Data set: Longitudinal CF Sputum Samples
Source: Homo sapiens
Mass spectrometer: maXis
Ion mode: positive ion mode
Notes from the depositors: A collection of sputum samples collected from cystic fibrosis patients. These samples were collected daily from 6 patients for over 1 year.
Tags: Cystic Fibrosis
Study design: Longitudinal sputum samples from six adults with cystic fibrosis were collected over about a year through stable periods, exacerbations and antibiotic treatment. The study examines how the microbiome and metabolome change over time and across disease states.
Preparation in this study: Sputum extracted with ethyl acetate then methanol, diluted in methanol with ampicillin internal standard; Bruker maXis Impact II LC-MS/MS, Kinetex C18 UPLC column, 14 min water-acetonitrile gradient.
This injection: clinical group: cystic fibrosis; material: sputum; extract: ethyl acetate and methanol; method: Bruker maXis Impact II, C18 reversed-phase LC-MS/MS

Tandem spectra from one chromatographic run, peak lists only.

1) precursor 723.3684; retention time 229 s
720.3946,100  723.3656,70  185.1636,65  213.1583,49  721.4044,46  247.1447,45  689.3063,40  717.7077,34  689.1071,34  721.5656,29  721.8250,27  607.8129,27  489.2658,23  186.1711,23  263.1386,22  361.1679,21  300.1992,21  703.3756,20  710.8698,20  215.1417,20  609.3060,20  429.2300,19

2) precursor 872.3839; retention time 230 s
872.3840,100  861.6390,12  870.6165,11  870.8741,10  869.6271,10  861.1669,7  869.8751,7  861.3871,7  870.1146,7  870.3833,6  868.8725,5  868.1457,5  861.8881,4  869.4502,4  860.8726,3  870.7028,3  844.1257,3  862.1259,3  870.4551,3  279.1310,3  869.1544,3  867.4018,2

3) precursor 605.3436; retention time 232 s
605.3417,100  603.3055,47  602.7986,41  215.1368,35  187.1058,29  301.1485,25  263.1367,25  476.2103,24  602.3422,23  556.7806,22  230.0736,20  570.0038,19  159.1114,18  132.0992,15  243.1372,15  592.3716,13  302.1467,13  343.1552,13  342.2114,13  490.2677,12  603.8121,12  279.1684,11

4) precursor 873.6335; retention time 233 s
872.1302,100  871.8813,52  873.6447,6  870.9057,3  843.3694,3  870.1347,3  869.6165,3  870.6289,2  870.3937,2  843.6265,2  867.8669,2  843.1424,2  870.0847,1  861.8700,1  871.4899,1  860.1271,1  868.1282,1  871.6071,1  843.1100,1  844.1253,1  869.3859,1  869.1249,1

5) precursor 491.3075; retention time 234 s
263.1406,100  203.1368,70  284.1264,56  468.3663,47  120.0783,45  383.2732,38  486.2533,37  155.0797,33  201.1215,29  86.0946,28  233.1659,20  102.0546,19  302.1466,17  253.1651,17  229.1523,17  216.1393,16  326.2254,16  469.3605,16  263.1006,16  173.1238,15  264.1385,15  355.2808,15

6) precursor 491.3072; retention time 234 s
284.1232,100  203.1389,73  468.3633,47  263.1379,37  256.1308,34  486.2542,31  120.0790,29  86.0954,24  383.2757,21  285.1250,18  102.0527,18  129.0995,17  366.2504,17  390.2406,16  215.1368,16  297.2119,16  155.0778,16  157.1078,15  112.0842,14  397.2069,14  469.3733,14  487.2562,12

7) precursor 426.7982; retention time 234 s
197.1278,100  132.1000,78  203.1369,74  157.1311,66  226.1528,50  86.0945,50  199.1783,39  155.0788,31  296.1564,29  185.1295,25  283.1706,22  204.1423,21  268.1615,20  227.1766,19  382.2394,19  129.1005,18  120.0785,16  325.2282,14  396.2431,12  225.1221,12  228.1699,12  198.1282,12

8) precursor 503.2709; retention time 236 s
329.1434,100  417.2434,63  451.2283,57  201.1222,52  120.0787,46  397.2065,41  379.1929,35  288.2000,35  214.1174,30  229.1205,29  136.0720,27  169.0924,26  330.1446,26  86.0946,25  159.0881,24  230.0758,23  197.0909,23  373.1495,23  186.1227,23  500.9405,22  215.1173,19  308.1980,18

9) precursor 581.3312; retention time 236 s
581.3295,100  233.1517,28  129.1015,27  203.1382,24  517.3287,23  496.3518,21  226.1190,12  486.2564,12  386.1755,11  284.1238,11  537.9623,11  515.2206,10  186.1236,10  446.7826,10  575.6526,9  528.2939,9  390.7435,8  215.1394,8  243.1434,8  556.7773,8  390.2480,7  557.2901,7

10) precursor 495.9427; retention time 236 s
201.1220,100  396.1508,95  244.0895,92  129.0997,85  132.0975,74  495.9375,64  120.0768,60  267.1333,56  215.1425,54  235.1037,53  263.1024,47  147.1123,44  394.1704,44  229.1169,44  490.2619,43  475.2737,42  397.1600,41  299.0954,40  203.1350,40  173.0918,38  443.2564,37  346.1526,36

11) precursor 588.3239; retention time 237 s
261.1582,100  233.1647,79  588.3288,67  573.3350,59  120.0795,54  344.1804,35  460.2505,35  215.1365,34  227.1776,27  229.1547,24  574.3361,22  234.1688,18  231.0973,16  494.2789,16  214.1229,15  515.7875,14  461.2472,13  457.2636,13  160.0924,13  187.1458,12  458.2531,12  529.8005,11

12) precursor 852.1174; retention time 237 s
852.1177,100  843.8685,7  844.3941,7  846.4014,7  850.4095,6  830.0113,5  849.3980,5  669.4047,5  842.1076,5  848.3207,5  684.8351,5  843.6364,5  850.4850,5  849.6130,5  844.1342,5  846.3467,5  849.1423,4  717.9632,4  849.4803,4  279.1352,4  527.2791,4  730.6429,4

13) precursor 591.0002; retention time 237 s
233.1631,100  120.0782,70  261.1586,52  573.3317,40  588.3214,21  591.0009,16  460.2518,15  390.2004,15  229.1531,15  243.1328,15  234.1651,14  215.1374,12  589.3351,11  504.2476,11  574.3407,10  494.2651,9  244.0920,9  588.8206,9  344.1836,9  545.3433,8  129.1015,8  529.7869,7

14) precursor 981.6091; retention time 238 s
981.6152,100  539.2495,27  861.8989,18  861.1303,14  728.8474,13  820.3534,12  540.2504,12  458.2372,11  168.1099,11  872.1091,11  979.4791,11  229.1512,10  861.6510,10  506.3025,10  465.2213,9  844.1232,9  889.2893,9  265.1539,9  852.3620,9  978.4816,9  838.8632,9  944.3748,9

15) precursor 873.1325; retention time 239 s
873.1337,100  279.1360,76  870.6203,50  870.4949,50  869.6069,37  869.9797,35  280.1361,24  229.1534,21  674.3433,21  862.8906,20  870.4061,20  856.3122,19  544.2749,18  616.3431,17  868.1183,17  871.3906,17  862.4055,17  869.6843,17  764.8487,16  871.1282,16  839.3842,16  834.1279,16

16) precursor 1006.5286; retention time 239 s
1006.5270,100  1004.5391,44  1003.5597,17  1002.4351,14  962.1554,12  488.3091,11  647.3838,11  855.8535,11  487.3175,11  870.3410,10  737.4868,10  988.7145,9  686.3647,9  863.8583,9  112.0845,8  1003.0023,8  1003.1964,8  518.3091,8  551.2191,8  388.2403,8  390.2171,8  1000.3196,8

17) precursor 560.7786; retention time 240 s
380.1445,100  223.1063,94  398.1657,73  251.1018,64  231.1697,30  132.1004,30  287.1330,27  493.2294,26  497.2323,24  86.0942,16  224.1088,15  213.0863,15  370.1691,14  270.1095,13  381.1491,13  399.1658,12  269.1236,11  469.2388,11  136.0736,10  120.0785,10  201.1220,10  353.1552,9

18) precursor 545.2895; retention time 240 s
244.1066,100  216.1115,78  312.1574,36  132.0807,30  276.1312,25  187.0848,23  120.0782,21  425.2382,15  260.1967,15  316.1244,14  159.0905,14  130.0624,14  391.1765,13  423.7390,12  359.2649,12  245.1116,11  215.1387,9  231.1655,9  213.0859,9  217.1157,9  129.0997,9  147.1122,9

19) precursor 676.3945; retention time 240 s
318.1275,100  300.1173,81  431.2147,75  159.0925,32  189.0850,30  136.0739,29  243.1355,27  301.1234,24  171.0774,24  544.3021,23  120.0764,18  229.1577,16  227.1734,13  245.1840,13  403.2202,13  413.2059,11  129.1015,11  302.1503,11  319.1322,11  86.0948,10  197.1276,9  526.2823,9

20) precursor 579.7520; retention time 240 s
579.7531,100  576.8646,30  159.0893,27  576.3644,23  223.1011,19  523.2133,15  577.3620,12  120.0797,9  306.1425,8  565.2770,8  129.0997,8  465.1751,7  500.7027,7  539.3796,7  464.6791,7  577.3141,6  218.1519,6  263.1389,6  350.1709,6  473.6830,6  565.2499,6  410.2480,5

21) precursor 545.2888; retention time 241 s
244.1087,100  216.1098,93  120.0775,61  276.1328,49  187.0855,47  312.1546,45  159.0896,38  136.0749,34  270.1778,32  425.2374,27  213.1630,27  316.1289,26  300.1582,26  318.1794,25  213.0834,22  120.0962,21  299.1670,21  132.0806,21  198.0969,20  391.1789,20  170.0574,18  229.1474,17

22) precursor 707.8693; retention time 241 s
415.2545,100  707.8663,78  562.3211,63  413.2415,55  583.7809,53  243.1311,43  640.3224,42  576.3038,40  706.3389,39  584.2799,39  649.3304,35  592.7946,34  705.3882,31  231.1711,30  704.9073,27  705.3391,25  593.2882,25  295.1616,23  705.2917,22  120.0782,21  284.1972,21  549.7682,21

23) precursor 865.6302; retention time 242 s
861.1302,100  861.3786,86  861.6283,57  860.8816,53  860.6263,44  865.6370,33  861.8781,32  862.1362,25  229.1503,19  863.9656,16  862.6137,15  862.3926,12  863.3833,12  860.9700,11  693.3500,9  558.7717,8  863.6158,8  863.8522,8  749.6091,8  834.6970,8  863.4350,7  331.1624,7

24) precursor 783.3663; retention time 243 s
369.1383,100  415.2343,81  183.1472,78  466.1904,39  229.1548,29  579.2747,28  559.2554,19  211.1409,18  551.2842,18  416.2393,17  421.1744,17  554.2874,15  556.3265,15  468.1973,15  328.1874,14  457.2878,14  471.7977,13  625.3043,13  258.1090,13  223.1073,12  169.1027,12  559.7637,12

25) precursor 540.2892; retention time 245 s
173.1268,100  201.1209,29  263.1392,13  120.0785,9  86.0934,8  174.1326,7  270.1396,7  297.1493,6  166.0864,5  288.1556,5  229.1515,5  277.1160,4  243.1331,4  325.1460,3  264.1439,3  325.1849,3  433.1509,3  212.1006,3  215.1376,3  121.0837,3  455.2215,3  540.2849,3

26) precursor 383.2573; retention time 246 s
304.2137,100  304.7196,25  113.0883,14  113.0611,12  300.9503,11  282.2069,11  363.1699,10  346.2229,10  300.2193,9  86.0947,9  120.0779,9  98.0239,9  320.0963,8  239.2123,8  215.1167,8  305.7084,8  156.1334,8  186.1391,8  174.1407,8  281.0199,7  365.1162,7  84.0842,7

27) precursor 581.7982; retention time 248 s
246.1229,100  247.1454,64  229.1527,42  347.2224,37  120.0773,34  274.1192,30  346.2093,25  219.1489,21  187.0825,20  340.1836,18  581.7995,18  574.3533,16  130.0650,15  530.7720,14  159.0880,13  301.1661,13  425.7027,12  197.1333,12  300.2127,12  275.1172,12  426.2331,11  243.1354,11

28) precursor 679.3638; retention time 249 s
679.3613,100  677.8258,25  263.1361,21  172.1065,17  597.8163,17  229.1533,16  159.0930,15  596.8246,15  199.1797,15  486.2549,15  331.1438,14  550.3097,14  601.1954,14  344.1760,14  616.0439,14  640.9828,13  677.4329,13  202.0795,13  677.3187,13  233.1425,13  617.3041,13  611.7917,13

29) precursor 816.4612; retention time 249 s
816.4650,100  315.1621,33  228.1338,27  501.2484,27  586.3236,26  614.3277,26  699.4207,24  428.2518,22  727.4084,21  596.3170,20  597.3221,20  473.2592,20  568.3160,20  300.1630,19  710.4070,19  272.1703,18  297.1601,18  569.3152,18  203.1393,17  517.2957,15  615.3192,15  120.0786,13

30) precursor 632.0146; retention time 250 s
632.0137,100  229.1513,26  228.1308,12  136.0748,12  629.3288,11  498.3081,11  629.7061,9  612.3114,9  411.2172,8  215.1396,8  629.3602,8  147.1090,7  159.0894,6  200.1407,6  621.7828,6  399.2146,6  285.1467,6  129.1034,6  130.0819,6  246.0892,6  547.8063,6  201.1202,5

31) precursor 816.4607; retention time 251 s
816.4600,100  614.3276,43  272.1740,37  428.2499,33  501.2458,25  596.3167,25  315.1637,24  586.3320,24  297.1556,22  727.4092,21  410.2407,20  300.1707,19  483.2362,17  615.3307,15  517.2979,15  400.2556,11  159.0915,11  728.4139,11  273.1768,10  568.3224,10  699.4193,10  429.2506,8

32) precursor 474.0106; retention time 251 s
253.1655,100  136.0724,94  278.1543,70  147.1113,54  391.2307,48  400.2025,41  217.1359,35  270.1946,35  426.3209,33  260.1483,33  385.2190,33  229.1195,31  312.1288,27  469.7978,27  249.1561,25  383.2775,23  148.1131,22  470.3073,22  130.0870,21  227.0994,20  254.1621,20  470.5658,20

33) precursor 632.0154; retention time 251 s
632.0117,100  229.1534,17  173.1275,16  278.1525,13  341.2168,11  554.2928,10  279.1653,9  130.0833,9  129.1011,9  602.9330,8  147.1158,8  498.3082,7  433.2341,7  630.3627,7  626.0130,7  120.0823,7  453.7068,6  389.1824,6  568.2883,6  86.1008,6  298.1386,6  517.6702,6

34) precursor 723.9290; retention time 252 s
316.1496,100  723.9315,55  229.1541,54  429.2327,50  509.8184,42  510.3202,24  251.1040,21  401.2385,17  598.8023,16  598.3043,16  230.1548,14  541.7716,13  426.2774,12  714.3455,11  714.8491,11  463.2087,11  317.1510,10  402.2422,10  86.0945,10  116.0670,9  263.1471,9  597.3217,9

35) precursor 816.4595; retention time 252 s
816.4619,100  272.1722,41  315.1676,39  614.3249,34  596.3206,30  483.2355,29  300.1693,29  428.2515,28  297.1537,27  501.2465,27  586.3322,25  727.4104,21  400.2582,19  597.3132,19  269.1573,17  517.2974,16  709.4032,15  287.1707,15  159.0924,14  569.3129,14  414.2130,13  369.1907,13

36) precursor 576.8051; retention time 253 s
219.1479,100  247.1422,42  120.0786,40  564.3152,34  576.8010,23  565.3143,19  220.1491,16  362.2039,16  476.2114,15  361.1866,10  246.1291,7  230.0777,7  300.1524,7  453.7365,6  417.2352,6  245.1273,5  477.2233,5  217.1345,5  248.1513,5  343.1487,4  490.2299,4  363.2104,4

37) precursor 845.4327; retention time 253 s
845.4298,100  843.3732,47  843.8820,33  415.2553,31  843.6307,24  843.1091,18  842.9251,18  778.3774,13  319.1884,12  842.4327,12  562.3242,12  730.8518,12  416.2570,11  787.3817,9  763.8832,9  774.3207,8  288.1912,7  736.3283,7  298.1833,7  777.8954,7  838.4596,7  738.7852,7

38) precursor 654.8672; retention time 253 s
548.7919,100  549.3019,40  549.8003,34  263.1399,20  215.1371,17  213.1576,11  550.3115,11  539.7867,11  227.1111,10  229.1509,10  544.3205,9  227.1744,9  652.3558,9  597.8289,9  333.2029,9  428.2211,9  565.8262,9  171.1308,9  610.2728,9  185.1631,9  211.1384,8  491.2597,8

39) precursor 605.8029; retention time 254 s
120.0786,100  428.2870,42  313.1512,40  166.0849,36  263.1393,34  249.1191,34  591.3480,30  592.3494,29  374.1733,27  259.1072,25  159.0921,25  559.2867,23  199.1056,23  199.1794,22  438.2636,20  374.1336,19  539.2530,19  540.2470,19  229.1548,16  602.8497,16  132.1012,15  277.1176,14

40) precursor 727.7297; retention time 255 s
187.1427,100  215.1375,41  727.7263,31  330.1633,13  188.1471,11  377.1440,7  216.1434,6  387.1877,5  349.1505,5  86.0947,5  230.0755,5  436.7728,4  593.3685,4  694.0541,3  573.2635,3  722.0599,3  721.7233,3  229.1179,3  591.2809,3  169.1294,3  312.1562,3  704.3699,3

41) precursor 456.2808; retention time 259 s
229.1536,100  242.1481,54  173.1278,40  257.1224,39  370.2119,29  201.1242,22  314.2056,20  230.1571,11  86.0932,10  296.1970,10  146.0921,10  371.2112,10  424.2511,10  239.1122,10  259.1735,9  243.1530,9  214.1517,8  132.0953,6  412.2179,6  442.2684,6  129.0611,6  439.2303,6

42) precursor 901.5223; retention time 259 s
901.5245,100  528.3036,57  641.3860,51  415.2169,48  770.4211,29  529.3043,15  642.3904,15  302.1359,15  500.3030,15  510.2902,12  643.3973,11  613.3880,11  657.3362,11  416.2254,10  314.1655,9  487.3163,9  501.3087,9  441.2636,9  356.2183,8  397.2106,8  771.4108,8  247.1356,8

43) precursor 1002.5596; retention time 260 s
1002.5624,100  782.4205,53  800.4340,40  687.3471,22  669.3354,20  783.4132,19  943.9965,18  600.3002,16  913.5183,15  517.2979,15  727.4160,13  373.1803,12  651.3236,11  895.5201,11  964.4128,11  764.4122,10  801.4114,10  428.2476,9  914.5379,9  983.6533,9  486.2814,9  756.4162,9

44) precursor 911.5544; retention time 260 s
683.4090,100  684.4056,45  570.3215,29  911.5637,29  665.3929,20  370.2076,18  666.3876,13  535.2875,12  442.2636,11  229.1522,11  470.2920,9  571.3170,9  552.3127,9  314.2066,8  242.1520,8  572.3330,7  685.4103,7  655.3970,7  483.2941,7  638.3941,6  371.2131,6  457.2372,6

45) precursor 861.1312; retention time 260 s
861.1228,100  858.1229,22  848.8312,20  770.7092,20  738.3492,19  785.2930,19  666.8507,19  671.3261,19  501.2969,18  858.7933,18  471.3036,17  499.2471,17  769.5211,17  858.6198,17  773.3750,17  754.0121,17  820.9128,17  858.3733,17  859.5023,16  166.0909,16  229.0827,16  732.2723,16

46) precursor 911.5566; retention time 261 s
683.4059,100  684.4145,62  665.3959,31  666.3893,27  570.3178,25  911.5553,24  229.1543,23  655.4341,22  257.1247,18  483.2954,18  371.2158,15  553.3167,14  572.3707,14  314.2076,14  902.8135,14  555.3425,13  552.3127,13  275.1360,12  484.2979,12  201.1223,12  342.2426,12  613.3259,12

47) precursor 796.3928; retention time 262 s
229.1526,100  213.0887,59  279.1312,48  437.1994,42  486.2310,24  344.1264,21  568.2335,16  312.1919,15  197.1299,14  458.2326,14  572.2781,13  439.2189,12  230.1619,12  342.1956,11  433.1553,11  691.8388,11  607.1303,10  373.1438,10  680.6136,10  654.3564,9  102.0563,9  438.1942,9

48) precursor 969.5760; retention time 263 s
969.5668,100  547.2862,96  743.4072,39  548.2868,37  744.4153,31  316.1719,14  918.8467,14  169.1302,13  942.7082,13  423.3176,12  745.4255,12  365.2120,12  423.2902,12  379.1980,11  738.4393,11  621.1095,10  643.2543,9  392.1971,9  549.3030,9  252.1342,9  928.4709,9  942.4407,9

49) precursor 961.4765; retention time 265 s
443.2482,100  961.4736,43  830.3781,42  244.1100,30  519.2303,27  312.1531,23  831.3983,20  444.2505,17  391.1754,15  571.3048,13  159.0892,12  276.1332,11  945.7078,10  440.2182,10  457.2617,10  574.2994,9  865.8472,9  722.4518,8  443.3059,8  707.1203,8  943.4818,8  717.9948,8

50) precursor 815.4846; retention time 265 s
228.1330,100  553.3003,80  341.2130,70  571.3058,61  200.1383,54  684.3906,50  344.1826,46  442.2662,40  815.4874,40  440.2134,38  554.2957,34  342.2226,27  685.3887,25  229.1391,25  443.2642,24  245.1823,22  457.2651,22  326.1743,21  458.2251,21  475.2754,19  572.3094,19  231.0981,18

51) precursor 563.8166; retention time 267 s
312.1596,100  284.1611,74  120.0799,71  141.0644,58  86.0915,57  159.0916,56  353.1996,54  201.1203,50  379.2487,46  351.7094,46  302.1450,44  561.2885,43  173.1281,42  397.2584,42  449.2291,42  143.1179,41  205.1172,41  254.1580,40  397.2321,39  407.2291,39  408.2390,39  507.0990,36

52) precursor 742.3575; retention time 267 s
742.3580,100  723.1431,59  120.0810,45  215.1344,42  229.1507,27  731.5394,27  740.4020,25  666.6984,24  740.2790,24  483.2248,24  465.2215,24  685.0087,24  721.9177,23  612.2800,23  738.3975,23  263.1326,20  548.7559,19  738.9391,19  201.1260,19  739.9424,19  721.5480,19  622.6665,18

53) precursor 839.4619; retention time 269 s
839.4504,100  229.1557,38  837.3613,27  836.0707,24  836.4480,18  825.5921,18  116.0730,15  747.9162,15  364.1885,15  440.2181,15  492.2956,14  808.3364,13  207.1141,13  571.3306,13  279.1264,13  697.2526,13  715.7474,13  120.0795,13  758.4208,12  657.8589,12  711.5381,12  512.3649,12

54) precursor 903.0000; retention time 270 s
902.9913,100  588.3339,40  441.2643,27  342.2036,18  213.1607,15  477.2687,13  489.2766,12  589.3482,11  871.7514,7  633.3683,6  684.8218,6  901.3867,5  478.2664,5  843.9848,5  871.2182,5  609.3300,5  674.3101,5  900.4825,4  561.3501,4  701.4446,4  853.9569,4  599.3526,4

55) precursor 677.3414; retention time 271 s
349.1500,100  677.3405,78  202.0810,68  120.0790,61  564.3131,51  331.1386,38  448.2163,35  288.2007,29  350.1505,28  219.1484,25  174.0849,24  417.2414,23  668.8270,19  184.0687,16  332.1211,16  565.3156,15  449.2192,15  207.1117,15  576.8074,14  620.3179,14  321.1565,12  157.0569,12

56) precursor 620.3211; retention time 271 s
207.1132,100  235.1065,73  564.3040,37  236.1132,19  329.1456,18  417.2443,17  334.1791,16  288.1971,13  342.1986,12  500.2101,11  201.1196,11  554.7836,10  524.2581,10  215.1395,9  565.3231,9  578.2431,9  602.3203,9  620.3169,9  200.1408,9  476.2464,8  387.7200,8  611.7946,8

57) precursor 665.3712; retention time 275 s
173.1271,100  428.2844,35  201.1216,31  591.3492,18  174.1296,12  588.7977,10  86.0944,8  136.0721,7  260.1980,7  288.1542,6  592.3517,6  429.2837,6  270.1458,5  202.1243,5  263.0978,5  442.2668,4  383.2262,4  589.2892,4  659.0306,4  120.0780,4  332.1654,4  169.0959,4

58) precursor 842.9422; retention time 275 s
842.9425,100  276.1287,18  703.8756,14  703.3491,14  833.9542,11  695.0325,10  840.4725,9  279.1717,9  263.1379,8  809.5972,8  841.0812,8  504.2313,8  680.3497,8  841.3273,8  750.2374,8  735.8613,8  841.3931,8  470.2785,7  607.3134,7  658.1094,7  347.1578,7  704.3798,7

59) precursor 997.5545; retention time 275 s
997.5556,100  890.8502,10  303.1880,10  764.6865,9  862.7272,9  949.5385,9  815.4716,9  922.0075,9  809.3425,9  904.7926,9  857.7308,8  996.0189,8  969.8720,8  972.6932,7  987.5059,7  843.9875,7  873.8943,7  820.2320,7  940.2794,7  215.1371,7  871.3525,7  936.4792,7

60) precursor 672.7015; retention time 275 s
263.1375,100  264.1379,28  672.6942,10  201.1227,9  415.2006,8  173.1238,8  669.7922,8  665.3959,7  626.5103,7  294.1746,7  230.1569,6  642.1089,6  541.2487,6  548.8228,6  558.2741,6  303.1671,6  666.3263,6  642.3793,6  229.1537,6  505.2659,6  670.5107,6  650.9855,6

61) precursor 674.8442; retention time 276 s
263.1376,100  264.1400,18  659.3326,11  659.2996,9  654.3534,8  427.2106,7  543.7709,7  302.1735,7  229.1453,5  263.1923,5  557.2898,4  245.1847,4  598.6520,4  120.0793,4  624.8290,4  423.2389,4  527.8034,4  487.7274,4  387.2036,4  586.2977,4  459.7261,4  550.9598,4

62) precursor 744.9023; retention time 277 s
742.8617,100  742.7604,45  743.3627,44  742.5578,30  742.9561,25  333.1231,22  564.3130,18  246.0924,17  743.1558,10  734.3485,10  579.2590,10  733.8549,9  104.0530,8  315.1101,7  742.3548,7  677.8368,6  288.1987,6  417.2441,5  184.0704,5  678.3521,5  677.3896,5  480.1897,5

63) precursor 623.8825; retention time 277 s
622.0267,100  247.1096,55  185.1629,15  248.1143,10  249.1077,8  120.0770,5  588.6003,5  548.5898,5  187.1445,5  487.2727,5  529.2101,5  578.2985,4  456.2631,4  565.6711,4  382.6819,4  102.0516,4  337.2112,4  612.2585,4  570.2928,4  230.1150,4  517.7141,3  501.7556,3
